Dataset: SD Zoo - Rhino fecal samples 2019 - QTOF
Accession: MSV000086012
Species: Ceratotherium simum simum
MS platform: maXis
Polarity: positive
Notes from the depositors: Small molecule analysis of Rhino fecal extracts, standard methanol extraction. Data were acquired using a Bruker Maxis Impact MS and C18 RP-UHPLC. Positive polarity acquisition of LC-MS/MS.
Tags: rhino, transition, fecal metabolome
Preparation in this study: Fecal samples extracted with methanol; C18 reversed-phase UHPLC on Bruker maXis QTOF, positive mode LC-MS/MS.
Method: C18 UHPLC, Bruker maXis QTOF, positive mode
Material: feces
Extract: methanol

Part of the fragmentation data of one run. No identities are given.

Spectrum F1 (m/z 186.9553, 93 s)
m/z	intensità
89.0393	69
116.0482	217
144.0424	316
162.0542	999
174.9842	55

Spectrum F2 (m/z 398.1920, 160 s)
m/z	intensità
93.0361	39
97.0979	39
110.0687	93
125.0953	61
139.0424	40
153.0665	62
157.0842	40
185.0919	41
191.0822	70
223.0301	39
313.0773	45
316.1681	196
317.1484	102
319.1646	49
334.1765	364
335.1825	101
337.1777	98
352.1873	999
353.1874	252
354.1934	45
380.1813	39
398.1945	388

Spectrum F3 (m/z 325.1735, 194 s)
m/z	intensità
83.0853	31
111.0793	22
124.0741	81
126.0917	32
131.0525	24
136.0751	437
137.0790	37
151.0377	24
161.0984	20
164.0704	999
165.0727	104
182.0789	88
183.0841	22
220.1352	23
250.1053	23
265.1023	24
279.1718	24
307.1520	25
310.2365	23
323.1439	26
323.2021	38

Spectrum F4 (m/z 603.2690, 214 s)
m/z	intensità
227.0589	214
228.0625	22
245.0694	382
246.0729	35
263.0804	552
264.0847	65
281.0904	41
415.1642	999
416.1671	201
417.1674	38
433.1754	42

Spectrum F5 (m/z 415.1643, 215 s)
m/z	intensità
153.0215	27
171.0330	29
189.0434	56
209.0482	173
227.0588	628
228.0632	75
245.0696	999
246.0711	74
247.0721	27
263.0799	782
264.0843	61
265.0819	26
281.0973	32
415.1641	53

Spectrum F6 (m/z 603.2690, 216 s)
m/z	intensità
209.0478	31
227.0586	227
228.0645	32
245.0700	576
263.0797	602
264.0864	71
267.0757	25
270.1111	22
281.0885	64
289.1203	26
301.1264	24
307.1337	21
331.1711	22
349.1931	21
415.1632	999
416.1660	176
417.1691	65
419.1641	34
433.1759	33
435.1837	24

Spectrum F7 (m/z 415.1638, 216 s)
m/z	intensità
125.0948	43
161.0591	50
209.0490	134
227.0576	444
228.0605	88
233.1168	39
243.1111	38
245.0693	999
246.0751	103
263.0805	636
264.0886	41
266.0906	42
267.0776	49
281.0965	43
283.1140	48
368.1164	41
412.2533	57
413.2398	43
415.1636	51

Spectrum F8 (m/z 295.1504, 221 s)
m/z	intensità
107.0485	53
145.0643	48
173.0590	111
179.0850	73
193.1015	43
197.0964	66
207.0801	171
208.0851	36
210.0660	57
211.0736	62
221.0957	353
222.1001	44
225.0907	408
226.0930	68
239.1068	50
249.0904	498
250.0939	88
253.0851	97
267.1008	999
268.1048	202
277.0851	198
278.0924	40

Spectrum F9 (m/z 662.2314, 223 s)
m/z	intensità
249.0903	29
253.0850	31
267.1013	215
268.1042	37
277.0860	22
285.1123	29
295.0962	999
296.0999	191
297.1022	24
313.1069	110
314.1102	20

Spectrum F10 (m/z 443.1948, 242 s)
m/z	intensità
118.0799	71
140.0703	111
142.0849	108
160.0959	276
184.1293	98
223.0643	220
238.1799	68
239.0923	77
241.0748	603
259.0842	999
260.0907	68
266.1737	168
277.0954	779
278.1098	85
287.1336	62
302.1991	462
303.1998	131
422.2884	65
424.2766	69
426.2831	100
441.2430	105
443.1924	134

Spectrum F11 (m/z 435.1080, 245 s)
m/z	intensità
107.0482	346
108.0528	77
124.0362	101
127.0566	56
147.0798	42
149.0830	54
153.0195	76
311.0560	312
323.0551	378
324.0603	118
325.0690	49
371.0927	89
375.0885	65
399.0875	430
400.0908	61
402.0758	217
403.0735	59
417.0953	999
418.0982	303
419.2498	43
433.2280	72
435.1069	155

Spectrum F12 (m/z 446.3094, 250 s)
m/z	intensità
98.0603	48
112.0753	81
130.1247	79
136.0611	172
142.0843	302
144.1032	49
157.1021	46
160.0965	999
161.0980	109
212.1640	154
230.1748	241
231.1814	53
242.1738	56
258.1705	96
260.1877	183
302.1930	74
314.1986	48
332.2045	53
372.2333	63
428.3000	59
444.2929	73
446.3087	153

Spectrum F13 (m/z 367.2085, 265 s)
m/z	intensità
121.0616	71
121.1000	77
123.0429	56
137.0543	52
159.1128	67
163.0724	62
237.1104	155
277.1429	63
308.1917	48
332.2206	74
349.1998	108
365.1892	294
367.2116	999

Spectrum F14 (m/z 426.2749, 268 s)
m/z	intensità
83.0846	72
107.0859	46
122.0945	141
136.0632	42
144.1007	48
145.1020	38
150.0888	39
167.0660	52
180.1018	49
195.0955	37
213.1383	38
242.1781	36
272.1511	118
295.1497	40
300.1829	171
301.1896	999
302.1950	257
303.1648	48
303.2014	36
312.2128	55
380.2819	38
426.2738	444

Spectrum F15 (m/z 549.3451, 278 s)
m/z	intensità
162.0539	49
261.1079	29
299.1767	419
300.1824	999
301.1841	196
343.0811	31
424.2571	79
425.2706	209
426.2655	39
547.2537	30
547.3208	79
549.3442	355

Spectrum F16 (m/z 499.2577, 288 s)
m/z	intensità
213.0788	27
231.0891	46
251.0935	88
257.1064	41
267.1210	21
269.1060	464
270.1104	71
271.1112	21
287.1164	675
288.1198	86
305.1271	999
306.1310	142
323.1381	103
386.2685	24
404.2783	27
499.2594	115

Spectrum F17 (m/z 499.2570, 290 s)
m/z	intensità
123.0386	63
145.1028	53
175.0826	60
237.1124	51
239.0945	47
253.1409	98
267.1275	73
269.1066	415
270.1071	81
287.1153	756
288.1180	94
289.1238	56
305.1255	999
306.1324	152
307.1302	50
311.1416	70
323.1396	64
386.2693	55
404.2790	81
497.2659	68
497.2902	85
499.2550	137

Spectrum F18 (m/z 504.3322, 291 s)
m/z	intensità
123.0388	29
129.0692	19
151.1103	23
163.0764	20
196.0958	24
234.1178	19
275.1238	39
305.1231	30
386.2684	76
387.2816	24
404.2801	59
486.2917	24
504.3335	999

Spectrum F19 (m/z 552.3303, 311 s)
m/z	intensità
101.0572	21
157.1010	22
179.0703	28
247.1347	22
386.2782	35
404.2822	47
424.2255	22
516.2971	22
517.3331	25
534.3235	248
535.3204	142
536.3157	31
549.3708	23
550.3836	28
552.3337	999

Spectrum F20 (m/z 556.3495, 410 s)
m/z	intensità
123.0389	137
183.0640	78
237.1081	64
435.2122	56
523.2698	164
524.2766	88
525.2930	57
535.2656	49
536.2762	82
553.2814	999
553.3574	46
554.2817	544
556.3492	677

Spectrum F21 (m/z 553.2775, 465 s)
m/z	intensità
123.0414	101
123.0791	64
177.0911	58
197.0739	64
247.1709	53
252.1339	52
281.1444	63
323.1519	77
479.2335	64
495.2644	55
523.2761	79
535.2733	55
536.2758	63
550.2626	127
551.2690	498
551.3525	60
553.2784	999

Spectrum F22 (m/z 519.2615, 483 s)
m/z	intensità
123.0392	31
139.0746	35
193.0885	40
237.1108	33
271.1188	31
295.1140	33
321.1373	36
363.1730	111
419.2355	40
517.3770	32
519.2598	999

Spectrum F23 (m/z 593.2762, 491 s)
m/z	intensità
181.0831	27
197.0755	37
237.1123	38
253.1396	30
265.1458	30
267.1223	26
277.1447	25
279.1548	24
285.1324	23
295.1485	23
297.1725	23
311.1433	26
473.2333	28
533.2585	274
534.2611	117
535.2717	39
590.3685	24
591.2743	25
591.3090	30
593.2751	999

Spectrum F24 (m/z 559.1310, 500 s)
m/z	intensità
123.0413	115
137.0592	44
137.0933	34
181.0824	86
193.0883	32
195.0979	42
197.0779	55
209.0798	71
223.0660	35
223.0912	36
224.0621	40
235.1306	60
253.1101	49
277.1357	32
295.1469	45
311.1504	45
557.2834	34
559.1337	999

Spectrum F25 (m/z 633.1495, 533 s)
m/z	intensità
179.1035	43
181.0835	62
197.0793	58
209.0797	45
211.0935	49
237.1063	58
251.1308	97
255.1175	90
265.1054	51
287.0055	46
309.1284	57
311.1440	63
329.1537	39
329.2397	41
341.1584	55
349.2765	53
355.0707	44
357.0647	67
369.1858	43
387.2009	51
631.4474	53
633.1493	999

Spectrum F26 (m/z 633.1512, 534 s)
m/z	intensità
123.0421	56
137.0554	23
193.0812	20
195.1012	32
197.0840	22
211.0928	23
223.0646	24
271.1098	41
279.1583	22
283.1178	19
285.0149	21
295.1537	21
313.1609	21
329.1555	25
329.2416	26
339.1521	20
343.0178	24
355.0728	25
356.0704	27
357.0708	43
631.4504	24
633.1499	999

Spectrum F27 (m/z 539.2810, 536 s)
m/z	intensità
123.0413	106
137.0493	66
163.0741	62
179.0715	53
179.1018	50
181.0804	107
193.0849	82
209.0133	46
223.0923	50
235.1305	47
237.1061	100
242.8494	49
251.1291	71
282.2784	94
283.2616	53
291.1520	50
295.1517	50
323.1392	47
351.1765	56
352.2268	50
537.3126	999
537.3957	46

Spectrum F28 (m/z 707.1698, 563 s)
m/z	intensità
123.0410	30
137.0560	28
177.0867	20
197.0772	20
211.0917	23
221.1153	16
223.0633	20
225.0429	16
271.1142	18
295.1496	15
299.0585	15
301.0628	18
309.1724	16
323.1462	18
343.1733	16
355.0767	17
356.0746	17
357.0667	49
385.1893	16
407.1990	17
705.3826	18
707.1712	999

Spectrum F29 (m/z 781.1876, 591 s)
m/z	intensità
123.0425	41
137.0555	33
181.0839	35
195.0983	32
209.0727	30
211.0916	32
235.1341	28
285.0090	37
295.1541	29
301.0566	30
351.1774	27
355.0729	71
356.0664	35
357.0735	29
369.1878	40
373.1003	27
423.2025	44
425.2221	34
431.0879	35
441.2161	29
779.3889	29
781.1887	999

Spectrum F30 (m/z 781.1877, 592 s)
m/z	intensità
123.0415	81
137.0558	105
163.0709	60
181.0849	80
193.0824	104
207.0968	64
211.0925	85
223.0958	50
223.1293	50
237.1105	88
239.1267	66
251.1233	82
255.1196	87
291.0862	56
295.1539	74
329.1625	69
353.1496	50
373.1037	53
385.1880	49
397.1763	62
425.2138	104
781.1866	999

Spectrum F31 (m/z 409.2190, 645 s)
m/z	intensità
123.0399	290
163.0690	156
177.0874	154
179.0676	622
179.1044	249
193.0810	170
195.0994	268
221.1180	168
223.0931	341
235.1289	137
237.1091	999
238.1104	228
251.1257	138
267.1178	131
291.1543	253
295.1498	261
349.1596	143
349.1980	245
351.1767	588
407.2087	261
407.2419	203
409.2204	490

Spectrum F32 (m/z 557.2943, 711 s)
m/z	intensità
90.9751	282
123.0412	738
179.0704	297
181.0827	760
193.0818	319
195.0977	505
197.0767	434
216.9200	309
223.0935	338
226.9519	307
235.1272	320
237.1088	999
251.1260	515
253.1030	443
255.1225	325
267.1245	255
295.1497	464
311.1473	451
353.1591	255
369.1889	260
555.3212	278
557.2925	409

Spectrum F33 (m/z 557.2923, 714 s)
m/z	intensità
123.0409	999
137.0557	500
158.9627	370
165.0515	279
179.1040	298
181.0839	577
193.0831	297
195.0994	692
197.0760	466
209.0788	303
223.0945	329
226.9534	541
235.1288	306
237.1093	993
251.1220	343
255.1208	452
295.1537	965
311.1491	370
325.1594	271
367.2102	418
555.3104	424
557.2915	341
